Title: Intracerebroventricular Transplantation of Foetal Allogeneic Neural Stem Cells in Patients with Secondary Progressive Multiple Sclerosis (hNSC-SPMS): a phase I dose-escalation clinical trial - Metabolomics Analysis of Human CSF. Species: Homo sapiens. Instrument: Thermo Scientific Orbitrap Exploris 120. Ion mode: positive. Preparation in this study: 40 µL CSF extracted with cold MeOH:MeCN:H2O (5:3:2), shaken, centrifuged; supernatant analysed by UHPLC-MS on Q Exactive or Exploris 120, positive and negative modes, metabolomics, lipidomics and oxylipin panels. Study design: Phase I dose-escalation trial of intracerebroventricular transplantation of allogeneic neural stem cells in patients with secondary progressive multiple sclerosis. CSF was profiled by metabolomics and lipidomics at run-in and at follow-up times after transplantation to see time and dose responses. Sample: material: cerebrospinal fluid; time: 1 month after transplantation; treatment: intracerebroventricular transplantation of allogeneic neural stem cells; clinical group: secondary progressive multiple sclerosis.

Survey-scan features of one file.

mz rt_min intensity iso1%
545.0969 2.06 8.2e4 35
759.6381 2.06 7.6e4 53
271.1905 2.06 7.5e4 -
243.1592 2.06 7.3e4 -
447.2930 2.06 6.4e4 -
385.3331 2.06 5.2e4 -
351.2142 2.06 5.1e4 -
704.5789 2.06 4.7e4 -
421.7722 2.06 4.5e4 -
209.1536 2.06 5.3e5 -
214.1801 2.06 8.3e4 -
293.1722 2.06 8.1e4 -
778.2310 2.07 6.4e5 45
413.2663 2.07 3.3e5 27
544.1004 2.07 1.4e5 -
398.8423 2.07 1.3e5 32
433.2977 2.07 1.2e5 -
397.3245 2.07 9.1e4 -
426.1939 2.07 8.9e4 -
251.1614 2.07 6.9e4 -
311.2199 2.07 6.8e4 -
255.1586 2.07 5.6e4 -
579.1745 2.07 5.2e4 -
183.9883 2.07 4.7e4 -
285.2061 2.07 4.0e4 -
302.3054 2.07 4.7e5 18
375.2119 2.07 4.2e5 19
213.6005 2.07 3.1e5 24
406.8397 2.07 1.4e5 -
234.1138 2.07 1.1e5 -
511.1869 2.07 1.0e5 -
277.2162 2.07 9.9e4 -
125.0962 2.07 6.8e4 -
761.5894 2.07 6.3e4 -
411.1887 2.07 5.6e4 -
281.0511 2.07 5.6e4 -
211.1693 2.07 5.2e4 -
496.3401 2.07 5.2e4 -
195.1379 2.07 4.8e4 -
391.2844 2.07 3.9e5 -
387.2742 2.07 3.4e5 26
277.1282 2.07 3.1e5 -
228.2686 2.07 1.9e5 -
235.1304 2.07 1.5e5 -
443.1994 2.07 1.4e5 -
318.3003 2.07 1.3e5 -
391.3328 2.07 8.4e4 47
743.1939 2.07 8.2e4 -
385.1674 2.07 8.0e4 -
185.1172 2.07 7.8e4 -
267.1956 2.07 4.6e4 -
277.1410 2.07 4.5e4 -
206.5127 2.08 6.2e5 -
361.0363 2.08 3.5e5 -
258.2792 2.08 3.1e5 -
814.6887 2.08 1.7e5 -
741.1959 2.08 1.6e5 -
407.0418 2.08 1.4e5 -
90.0085 2.08 1.3e5 -
370.9915 2.08 1.2e5 -
340.0532 2.08 1.2e5 -
327.1415 2.08 1.2e5 -
341.0510 2.08 1.1e5 -
322.0777 2.08 9.3e4 -
412.0183 2.08 7.6e4 -
610.1846 2.08 7.5e4 -
316.2847 2.08 7.1e4 -
438.9793 2.08 6.3e4 -
300.0612 2.08 6.0e4 -
460.9611 2.08 4.9e4 -
75.0998 2.08 4.4e4 -
381.2250 2.08 4.1e4 -
398.3408 2.08 2.0e5 -
256.2999 2.08 1.1e5 -
200.0739 2.08 8.5e4 -
343.2858 2.08 8.4e4 -
708.1700 2.08 7.0e4 -
400.3380 2.08 5.9e4 -
161.0812 2.09 1.8e5 -
80.0495 2.09 1.2e5 -
199.1693 2.09 8.7e4 -
393.8320 2.09 7.6e4 -
784.5859 2.09 5.3e4 64
434.8072 2.09 5.0e4 -
163.9905 2.09 4.1e4 -
463.2328 2.09 4.1e5 -
309.0859 2.09 3.5e5 -
526.2650 2.09 1.8e5 -
149.0233 2.09 1.2e5 -
774.6013 2.09 6.6e4 -
291.1567 2.09 5.4e4 -
804.2648 2.09 5.3e4 -
112.5197 2.09 4.3e4 -
633.1506 2.10 4.2e5 55
531.2204 2.10 3.7e5 -
407.3462 2.10 2.3e5 52
214.2529 2.10 6.5e4 -
433.7716 2.10 5.5e4 -
691.1595 2.10 5.1e4 -
155.1430 2.10 4.6e4 -
349.1986 2.10 4.3e4 -
307.1516 2.10 4.2e4 -
136.0216 2.10 2.6e5 -
406.3380 2.10 2.5e5 -
335.2193 2.10 6.1e4 -
241.2162 2.10 4.7e4 -
265.1772 2.10 4.2e4 -
261.1097 2.11 6.1e5 12
397.3327 2.11 2.1e5 56
249.1460 2.11 6.0e4 -
270.3155 2.11 5.8e4 -
279.1568 2.11 5.3e4 -
355.2776 2.11 4.7e4 -
337.2350 2.11 4.6e4 -
291.1930 2.11 3.9e4 -
688.1620 2.11 2.7e5 -
797.1623 2.11 1.9e5 77
384.3249 2.11 1.6e5 47
393.3302 2.11 1.2e5 -
690.1592 2.11 1.2e5 -
411.2719 2.11 1.1e5 -
371.3166 2.11 9.0e4 -
393.2977 2.11 8.2e4 -
696.1153 2.11 6.9e4 -
505.3351 2.11 5.8e4 -
250.1778 2.11 7.3e5 14
228.1958 2.11 6.2e5 -
374.3266 2.11 7.4e4 -
325.1987 2.11 7.0e4 -
391.2090 2.11 4.5e4 -
167.1067 2.12 1.1e5 -
139.1118 2.12 5.0e4 -
770.8509 2.12 3.9e4 -
113.0711 2.12 4.0e5 -
191.1641 2.12 9.2e4 -
255.1590 2.12 7.1e4 -
550.8450 2.12 5.3e4 -
903.6520 2.12 4.6e4 -
534.0529 2.12 4.1e4 -
270.9777 2.13 6.7e5 -
463.1308 2.13 6.7e5 -
498.9015 2.13 5.6e5 -
225.0429 2.13 5.4e5 -
80.9479 2.13 4.5e5 -
218.9198 2.13 4.0e5 -
372.8817 2.13 3.3e5 -
352.8976 2.13 3.0e5 -
833.6514 2.13 2.9e5 54
566.8891 2.13 2.7e5 -
180.9898 2.13 2.7e5 -
440.8693 2.13 2.7e5 -
758.5700 2.13 2.6e5 49
420.8851 2.13 2.6e5 -
835.6674 2.13 2.4e5 60
780.5518 2.13 2.4e5 46
785.6537 2.13 2.3e5 55
834.5995 2.13 2.3e5 53
807.6355 2.13 2.0e5 34
297.0824 2.13 2.0e5 -
186.9810 2.13 2.0e5 -
249.0585 2.13 1.9e5 -
876.5704 2.13 1.9e5 58
181.9883 2.13 1.8e5 -
488.8727 2.13 1.6e5 -
782.5694 2.13 1.6e5 45
265.0898 2.13 1.6e5 -
82.9450 2.13 1.6e5 -
508.8567 2.13 1.4e5 -
377.0234 2.13 1.4e5 -
138.9954 2.13 1.4e5 -
250.0382 2.13 1.3e5 -
406.9526 2.13 1.3e5 -
284.9102 2.13 1.3e5 -
209.9461 2.13 1.3e5 -
540.8896 2.13 1.3e5 -
818.6035 2.13 1.2e5 -
474.9401 2.13 1.2e5 -
634.8765 2.13 1.1e5 -
702.8641 2.13 1.1e5 -
242.9254 2.13 1.1e5 -
183.9862 2.13 1.0e5 -
465.1274 2.13 1.0e5 -
472.9021 2.13 9.4e4 -
281.1056 2.13 9.2e4 -
799.6692 2.13 9.0e4 58
768.5888 2.13 8.8e4 -
208.0319 2.13 8.4e4 -
354.8947 2.13 8.4e4 -
256.9619 2.13 7.7e4 -
576.8445 2.13 7.4e4 -
209.0290 2.13 7.1e4 -
556.8601 2.13 7.1e4 -
608.8773 2.13 7.1e4 -
821.6513 2.13 7.1e4 -
265.0531 2.13 6.9e4 -
766.5735 2.13 6.9e4 -
725.5573 2.13 6.9e4 -
200.0003 2.13 6.8e4 -
208.0400 2.13 6.8e4 -
542.9277 2.13 6.7e4 -
422.8822 2.13 6.6e4 -
174.0292 2.13 6.4e4 -
772.6223 2.13 6.3e4 42
744.5909 2.13 6.2e4 -
201.9910 2.13 6.1e4 -
162.9070 2.13 5.7e4 -
429.0885 2.13 5.6e4 -
482.8575 2.13 5.6e4 -
306.8945 2.13 5.4e4 -
796.5837 2.13 5.1e4 -
302.8991 2.13 5.0e4 -
806.5691 2.13 5.0e4 -
794.6048 2.13 4.9e4 -
168.9195 2.13 3.9e4 -
624.8477 2.13 3.9e4 -
811.6694 2.13 5.0e5 50
788.6176 2.13 4.0e5 53
813.6855 2.13 3.5e5 -
812.6176 2.13 3.3e5 51
796.6220 2.13 1.2e5 45
298.1108 2.13 1.2e5 -
139.9633 2.13 1.2e5 -
746.6068 2.13 1.1e5 53
787.6686 2.13 7.3e4 47
433.7993 2.13 7.0e4 -
744.1940 2.13 5.5e4 -
429.0679 2.13 5.3e4 -
815.6921 2.13 4.9e4 -
653.1249 2.13 4.5e4 -
200.9958 2.13 3.9e4 -
151.1118 2.14 3.7e5 -
693.1174 2.14 3.4e5 59
109.0650 2.14 1.9e5 -
420.7637 2.14 1.4e5 -
214.0896 2.14 1.3e5 -
151.1230 2.14 1.1e5 -
703.5755 2.14 1.0e5 -
199.1805 2.14 9.9e4 -
313.2374 2.14 7.2e5 21
375.2119 2.14 5.7e5 -
85.0762 2.14 2.7e5 -
241.0743 2.14 2.2e5 -
443.1994 2.14 1.8e5 -
385.1673 2.14 1.8e5 -
87.0918 2.14 1.3e5 -
511.1870 2.14 1.0e5 -
579.1746 2.14 5.8e4 -
304.2999 2.15 2.6e5 24
209.1536 2.15 2.2e5 -
258.2791 2.15 1.1e5 -
182.1539 2.15 1.0e5 -
407.8474 2.15 9.7e4 -
152.9949 2.15 5.3e4 -
75.0998 2.15 4.4e4 -
415.2116 2.15 4.6e5 25
321.0860 2.15 4.4e5 -
192.1383 2.15 3.0e5 -
688.1619 2.15 2.9e5 52
215.1642 2.15 1.3e5 -
645.1871 2.15 1.3e5 50
197.1535 2.15 1.2e5 -
103.9555 2.15 1.1e5 -
150.0913 2.15 1.1e5 -
98.0137 2.15 6.6e4 -
391.3327 2.15 6.2e4 -
343.2856 2.15 5.5e4 -
333.2036 2.15 4.5e4 -
299.1829 2.16 3.2e5 -
110.5205 2.16 1.2e5 -
99.0138 2.16 1.2e5 -
640.2315 2.16 6.1e4 55
393.8318 2.16 4.2e4 -
611.1850 2.16 3.9e4 -
169.1223 2.16 3.9e4 -
409.2562 2.16 6.7e5 23
431.0681 2.16 2.2e5 31
485.1127 2.16 2.2e5 30
211.1306 2.16 1.2e5 -
111.5220 2.16 9.4e4 -
140.0819 2.16 9.4e4 -
181.1223 2.16 6.8e4 -
263.1616 2.16 6.0e4 -
384.8267 2.16 5.9e4 -
383.2589 2.16 4.7e4 -
423.2355 2.16 4.2e4 -
165.1386 2.16 1.7e5 -
90.0083 2.16 8.5e4 -
265.1771 2.16 7.5e4 -
929.2257 2.16 5.6e4 83
556.1730 2.16 5.6e4 -
112.5279 2.16 5.3e4 -
243.1956 2.16 4.7e4 -
924.2707 2.16 4.3e4 -
311.1854 2.17 5.4e5 -
124.0871 2.17 1.9e5 -
397.3326 2.17 1.5e5 67
359.0285 2.17 6.5e4 -
300.1863 2.17 5.9e4 -
283.0304 2.17 5.2e4 -
273.2424 2.17 3.9e4 -
173.1648 2.17 6.5e5 -
111.1170 2.17 6.3e5 -
327.0082 2.17 5.0e5 -
329.0052 2.17 4.8e5 -
135.0030 2.17 3.0e5 -
109.0226 2.17 3.0e5 -
176.1070 2.17 2.0e5 -
333.1673 2.17 2.0e5 -
407.3463 2.17 1.9e5 -
398.3409 2.17 1.6e5 61
339.2142 2.17 5.9e4 -
421.7720 2.17 4.6e4 -
433.0645 2.17 4.6e4 -
110.5219 2.18 4.6e5 -
406.3380 2.18 2.0e5 54
118.5278 2.18 1.7e5 -
384.3249 2.18 1.0e5 -
393.3303 2.18 8.3e4 -
183.9885 2.18 6.6e4 -
400.3379 2.18 5.1e4 -
112.5197 2.18 3.8e4 -
209.1536 2.18 4.4e5 -
484.1159 2.18 9.7e4 -
449.0788 2.18 9.2e4 -
229.0682 2.18 7.7e4 -
89.0084 2.18 6.0e4 -
194.1539 2.18 4.1e4 -
235.1304 2.19 3.8e5 -
259.1247 2.19 1.3e5 -
235.0691 2.19 7.2e5 25
119.0859 2.19 6.0e5 -
124.0871 2.19 6.0e5 -
299.1490 2.19 5.6e5 -
113.0711 2.19 4.3e5 -
135.0805 2.19 4.1e5 -
165.0758 2.19 3.7e5 -
276.0956 2.19 3.4e5 -
83.0605 2.19 3.1e5 -
515.1365 2.19 2.1e5 -
494.2538 2.19 2.1e5 -
473.2646 2.19 1.9e5 21
573.1686 2.19 1.8e5 -
87.0918 2.19 1.8e5 -
256.5822 2.19 1.6e5 -
135.0792 2.19 9.6e4 -
514.3165 2.19 8.1e4 -
487.2803 2.19 6.6e4 -
68.9935 2.19 6.2e4 -
357.0668 2.20 7.0e5 15
867.3718 2.20 4.3e5 60
266.1388 2.20 2.9e5 -
391.0915 2.20 2.9e5 -
408.1180 2.20 2.8e5 -
446.2537 2.20 2.7e5 24
374.0793 2.20 2.6e5 -
223.0089 2.20 2.2e5 -
375.0772 2.20 1.9e5 -
483.2489 2.20 1.8e5 -
641.1560 2.20 1.6e5 -
481.0609 2.20 1.4e5 -
151.1117 2.20 1.4e5 -
445.0109 2.20 1.3e5 -
299.0617 2.20 1.1e5 -
100.1123 2.20 1.1e5 -
669.1564 2.20 8.4e4 51
211.1693 2.20 8.1e4 -
839.4189 2.20 7.8e4 -
745.1543 2.20 6.6e4 -
554.2725 2.20 5.9e4 -
105.0425 2.20 4.6e4 -
271.1880 2.20 6.6e5 -
295.1904 2.20 6.5e5 -
121.9663 2.20 3.5e5 -
435.0554 2.20 2.4e5 -
123.9645 2.20 2.1e5 -
243.5220 2.20 1.6e5 26
80.0369 2.20 1.2e5 -
495.1522 2.20 1.0e5 -
537.1182 2.20 8.8e4 -
88.0758 2.20 7.6e4 -
350.3418 2.20 6.8e4 -
145.9792 2.20 6.5e4 -
925.2714 2.20 4.5e4 -
113.9638 2.20 4.4e5 -
409.2562 2.20 4.2e5 -
80.0495 2.20 2.5e5 -
779.2309 2.20 2.2e5 -
103.9556 2.20 1.5e5 -
704.1934 2.20 1.4e5 67
709.1477 2.20 1.4e5 60
785.1470 2.20 1.3e5 71
174.1277 2.20 1.2e5 -
90.0085 2.20 1.2e5 -
780.1918 2.20 1.2e5 -
277.1774 2.20 1.0e5 -
369.2634 2.20 8.6e4 -
227.2006 2.20 8.5e4 -
69.0447 2.20 7.6e4 -
77.9988 2.20 7.4e4 -
784.5860 2.20 5.9e4 -
